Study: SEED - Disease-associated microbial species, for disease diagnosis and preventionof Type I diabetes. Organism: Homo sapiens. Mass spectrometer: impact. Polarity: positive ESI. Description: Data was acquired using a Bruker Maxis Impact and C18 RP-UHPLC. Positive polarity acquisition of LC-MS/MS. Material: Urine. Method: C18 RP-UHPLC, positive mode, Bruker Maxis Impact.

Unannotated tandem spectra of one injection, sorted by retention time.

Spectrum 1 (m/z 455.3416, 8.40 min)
Tall, 33-100% at m/z 455.3380.
Medium, 8-33% at m/z 452.3257; 453.3385; 453.3908.
Short, 0-8% at m/z 123.1217; 135.1174; 149.1344; 191.1811; 203.1835; 255.2141; 331.2220; 408.3484; 437.3446; 438.3474; 452.2746.

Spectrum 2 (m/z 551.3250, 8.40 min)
Tall, 33-100% at m/z 551.3249.
Medium, 8-33% at m/z 449.2541; 477.2481; 549.3802.
Short, 0-8% at m/z 217.1069; 261.1166; 313.2206; 331.2135; 338.1127; 349.2018; 384.2067; 393.1962; 399.3060; 421.1938; 450.2560; 451.2715; 452.2744; 478.2523; 493.2455; 494.2505; 495.2640; 507.3446; 548.3121; 548.3719; 548.4565; 549.3092; 549.4760.

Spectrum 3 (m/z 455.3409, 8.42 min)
Tall, 33-100% at m/z 455.3387.
Medium, 8-33% at m/z 437.3457; 452.3273; 453.3871.
Short, 0-8% at m/z 95.0865; 109.1044; 119.0868; 121.1000; 123.1165; 133.1011; 173.1352; 187.1458; 435.3322; 438.3476.

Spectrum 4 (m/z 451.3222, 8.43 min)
Tall, 33-100% at m/z 451.3241.
Medium, 8-33% at m/z 283.2678; 449.2998.
Short, 0-8% at m/z 109.0990; 121.1023; 437.3515; 449.2246; 449.3909.

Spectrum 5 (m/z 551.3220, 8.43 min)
Tall, 33-100% at m/z 551.3239.
Medium, 8-33% at m/z 449.2495; 477.2452; 549.3760.
Short, 0-8% at m/z 261.1124; 337.1115; 384.2152; 392.2911; 451.2696; 478.2502; 495.2564; 507.3444; 548.3657; 548.4001; 549.3148.

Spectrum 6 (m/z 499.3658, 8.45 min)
Tall, 33-100% at m/z 499.3641.
Medium, 8-33% at m/z 497.3602; 497.3825.
Short, 0-8% at m/z 90.9805; 140.0722; 158.9675; 322.8664; 440.3193; 478.3513; 496.3518; 496.4261; 497.2942; 497.8227.

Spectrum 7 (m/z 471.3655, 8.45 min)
Tall, 33-100% at m/z 471.3691.
Medium, 8-33% at m/z 469.3700.
Short, 0-8% at m/z 95.0862; 121.1034; 135.1191; 187.0368; 363.1733; 425.3419; 453.3448; 469.4402.

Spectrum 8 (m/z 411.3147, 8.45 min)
Tall, 33-100% at m/z 411.3132.
Short, 0-8% at m/z 409.3018.

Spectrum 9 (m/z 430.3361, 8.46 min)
Tall, 33-100% at m/z 120.0813; 166.0877; 427.3427; 428.3480.
Medium, 8-33% at m/z 121.0830; 167.0904.
Short, 0-8% at m/z 103.0553; 149.0632; 175.1169; 339.2257.

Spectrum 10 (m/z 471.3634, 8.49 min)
Tall, 33-100% at m/z 471.3696.
Medium, 8-33% at m/z 469.3656.
Short, 0-8% at m/z 107.0869; 109.1012; 121.1017; 137.1348; 149.1348; 187.0395; 251.0499; 307.1102; 363.1705; 407.3301; 409.3134; 425.3431; 468.3215; 468.4164; 469.4233.

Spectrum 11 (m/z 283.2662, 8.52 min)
Tall, 33-100% at m/z 79.0544; 81.0703; 83.0875; 88.0775; 93.0703; 95.0850; 111.0802; 121.1020; 135.1159; 149.1329; 281.1391; 281.1761.

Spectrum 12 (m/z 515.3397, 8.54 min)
Tall, 33-100% at m/z 515.3378.
Medium, 8-33% at m/z 513.3713.
Short, 0-8% at m/z 173.0791; 252.1572; 469.3694; 470.3726; 473.3091; 475.2794; 475.3211; 477.3408; 478.3488; 512.3044; 512.3897; 512.4431.

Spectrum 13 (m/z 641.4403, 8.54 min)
Tall, 33-100% at m/z 641.4399.
Medium, 8-33% at m/z 639.4306.
Short, 0-8% at m/z 117.0947; 135.1208; 211.0987; 262.1766; 290.1743; 291.1819; 305.1606; 337.1109; 339.2238; 345.1976; 345.2607; 357.2373; 505.3434; 637.4547; 638.4139; 638.5082; 638.9354; 639.3335.

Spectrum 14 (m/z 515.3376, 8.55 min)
Tall, 33-100% at m/z 515.3375.
Medium, 8-33% at m/z 475.3211; 513.3679.
Short, 0-8% at m/z 128.1078; 227.1244; 317.1710; 323.2741; 476.3258; 512.3572; 512.4011; 512.4439.

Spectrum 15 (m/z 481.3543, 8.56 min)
Tall, 33-100% at m/z 481.3541.
Medium, 8-33% at m/z 125.0973; 478.3473; 479.3519; 479.4056.
Short, 0-8% at m/z 171.1037; 189.1163; 439.3214; 479.2709.

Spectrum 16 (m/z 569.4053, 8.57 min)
Tall, 33-100% at m/z 170.1548; 569.4048.
Medium, 8-33% at m/z 226.9542; 566.3883; 566.6985; 567.0502; 567.3782.
Short, 0-8% at m/z 171.1571; 399.3080; 567.2897; 567.4666; 567.7029.

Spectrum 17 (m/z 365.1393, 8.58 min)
Tall, 33-100% at m/z 365.1388.
Medium, 8-33% at m/z 243.0995.
Short, 0-8% at m/z 90.9765; 158.9657; 300.8848; 363.2187.

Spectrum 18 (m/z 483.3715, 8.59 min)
Tall, 33-100% at m/z 481.3545.
Medium, 8-33% at m/z 125.0966; 327.2338; 483.3739.
Short, 0-8% at m/z 97.1017; 171.1055; 189.1152; 415.2870; 445.3112; 480.4290; 481.2832.

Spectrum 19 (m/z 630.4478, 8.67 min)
Tall, 33-100% at m/z 627.4390; 628.4544.
Medium, 8-33% at m/z 115.0759; 121.1008; 149.1338; 193.1219; 195.0972; 245.0718; 317.1786; 335.2187; 337.1064; 349.1946; 379.3354; 386.3700; 387.3787; 425.3455; 450.7469; 593.3878; 626.9208; 627.7131; 628.4039; 628.5333; 628.7427.

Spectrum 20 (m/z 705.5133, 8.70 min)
Tall, 33-100% at m/z 705.5173.
Medium, 8-33% at m/z 365.1398; 542.4442; 702.5222; 703.5004.
Short, 0-8% at m/z 140.0722; 158.0835; 158.9649; 184.0731; 226.9549; 337.1075; 349.1850; 366.1407; 522.4498; 524.4377; 540.4620; 541.4723; 543.4482; 544.4741; 571.3924; 670.4551; 670.9669; 684.1125; 684.7795; 702.4667; 703.2318; 703.7604; 703.9456.

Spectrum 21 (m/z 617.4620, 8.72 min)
Tall, 33-100% at m/z 617.4633.
Medium, 8-33% at m/z 540.0093; 615.4039; 615.7338.
Short, 0-8% at m/z 191.1776; 317.1718; 319.1884; 321.2483; 337.1053; 393.9723; 413.9815; 415.9831; 455.9911; 457.9915; 475.9911; 477.9881; 478.9935; 558.0242; 614.4416; 614.4713; 615.9069.

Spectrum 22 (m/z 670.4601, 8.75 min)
Tall, 33-100% at m/z 670.4595.
Short, 0-8% at m/z 175.1355; 314.2018; 563.3790; 644.7449; 645.0857; 667.4551; 667.5199; 667.8911; 667.9471; 668.4555; 668.5156; 668.7599; 668.9239.

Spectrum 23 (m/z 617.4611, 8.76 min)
Tall, 33-100% at m/z 617.4630.
Medium, 8-33% at m/z 615.3988.
Short, 0-8% at m/z 317.1778; 318.1818; 337.1068; 393.9666; 413.9836; 427.3597; 475.9958; 477.9912; 540.0083; 558.0129; 614.4197; 614.4769; 615.3199; 615.7316; 615.9115.

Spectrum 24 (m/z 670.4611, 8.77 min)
Tall, 33-100% at m/z 670.4615.
Short, 0-8% at m/z 99.0816; 117.0908; 175.1375; 186.1271; 389.2510; 505.3396; 667.4376; 667.5143; 668.3961; 668.4543; 668.5152; 668.7493.

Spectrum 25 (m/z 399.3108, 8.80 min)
Tall, 33-100% at m/z 397.3325; 399.3098.
Short, 0-8% at m/z 311.3004.

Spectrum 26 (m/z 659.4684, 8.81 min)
Tall, 33-100% at m/z 657.4930; 659.4729.
Medium, 8-33% at m/z 117.0917; 305.1585; 447.2988; 656.4314; 656.4717.
Short, 0-8% at m/z 81.0329; 118.0937; 306.1653; 371.2450; 389.2514; 487.3374; 505.3348; 506.3438; 621.4080; 655.9464; 657.0758; 657.2477.

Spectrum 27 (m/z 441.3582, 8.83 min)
Tall, 33-100% at m/z 441.3573.
Short, 0-8% at m/z 147.1188; 151.1498; 317.1672; 425.3410; 438.3427; 439.3600.

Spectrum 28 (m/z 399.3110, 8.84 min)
Tall, 33-100% at m/z 397.3304; 399.3096.
Short, 0-8% at m/z 337.1045.

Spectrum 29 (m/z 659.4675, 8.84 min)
Tall, 33-100% at m/z 657.4942.
Medium, 8-33% at m/z 117.0924; 305.1577; 656.4575; 659.4669.
Short, 0-8% at m/z 99.0786; 313.1953; 333.1689; 371.2429; 389.2470; 447.2976; 505.3382; 563.3741; 635.4155; 656.9588; 657.9454.

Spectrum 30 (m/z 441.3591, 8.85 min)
Tall, 33-100% at m/z 441.3616.
Medium, 8-33% at m/z 438.3480; 439.3482.
Short, 0-8% at m/z 95.0838; 109.1006; 135.1205; 149.1339; 233.1929; 235.1685; 287.2375; 425.3413; 426.3411.

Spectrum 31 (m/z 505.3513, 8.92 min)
Tall, 33-100% at m/z 505.3539.
Medium, 8-33% at m/z 461.3298.
Short, 0-8% at m/z 460.3266; 463.3536; 465.3361; 481.3642; 489.3282; 502.3571; 503.3227; 503.3525.

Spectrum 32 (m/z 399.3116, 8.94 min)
Tall, 33-100% at m/z 399.3117.
Short, 0-8% at m/z 93.0712; 95.0849; 119.0891; 121.1022; 133.1035; 147.1191; 159.1194; 163.0780; 163.1474; 173.1365; 175.1116; 337.1119; 365.3247; 381.3556; 383.3347; 397.2807.

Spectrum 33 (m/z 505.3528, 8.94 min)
Tall, 33-100% at m/z 505.3533.
Medium, 8-33% at m/z 502.3415; 503.3542.
Short, 0-8% at m/z 463.3128; 463.3610; 481.3644; 502.8506.

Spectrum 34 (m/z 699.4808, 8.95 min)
Tall, 33-100% at m/z 699.4825.
Short, 0-8% at m/z 117.0929; 186.1267; 226.9519; 306.2799; 311.3005; 312.3060; 337.1087; 349.1883; 401.2331; 490.8167; 674.1166; 674.4486; 696.0972; 696.4630; 696.9684; 697.4864; 697.9694.

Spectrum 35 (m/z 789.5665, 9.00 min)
Tall, 33-100% at m/z 789.5677.
Short, 0-8% at m/z 117.0913; 157.1215; 184.0733; 337.1079; 349.1944; 358.2897; 359.2920; 365.1362; 397.2720; 398.2802; 415.2823; 437.2387; 445.2326; 477.3389; 767.1783; 786.5318; 786.6001; 787.5490.

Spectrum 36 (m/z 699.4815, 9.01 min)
Tall, 33-100% at m/z 699.4818.
Short, 0-8% at m/z 117.0903; 157.1050; 186.1270; 349.1852; 389.2560; 401.2317; 505.3320; 664.4495; 696.4695; 696.5500; 696.9604; 697.4632; 697.9639.

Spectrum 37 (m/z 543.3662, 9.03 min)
Tall, 33-100% at m/z 543.3674.
Medium, 8-33% at m/z 541.4084.
Short, 0-8% at m/z 337.1088; 421.3269; 475.3214; 540.3625; 540.4054; 540.4748; 541.3631.

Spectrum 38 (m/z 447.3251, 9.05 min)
Tall, 33-100% at m/z 447.3258.
Medium, 8-33% at m/z 445.2347.
Short, 0-8% at m/z 165.1412; 179.0719; 259.0331; 315.1005; 333.1084; 371.1681; 389.1701; 444.3377; 445.2867.

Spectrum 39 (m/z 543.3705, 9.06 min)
Tall, 33-100% at m/z 543.3685.
Medium, 8-33% at m/z 541.4061.
Short, 0-8% at m/z 421.3280; 505.3635; 540.3284; 540.3685; 540.4144.

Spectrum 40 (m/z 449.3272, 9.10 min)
Tall, 33-100% at m/z 447.3260.
Medium, 8-33% at m/z 449.3266.
Short, 0-8% at m/z 95.0855; 163.1241; 165.1413.
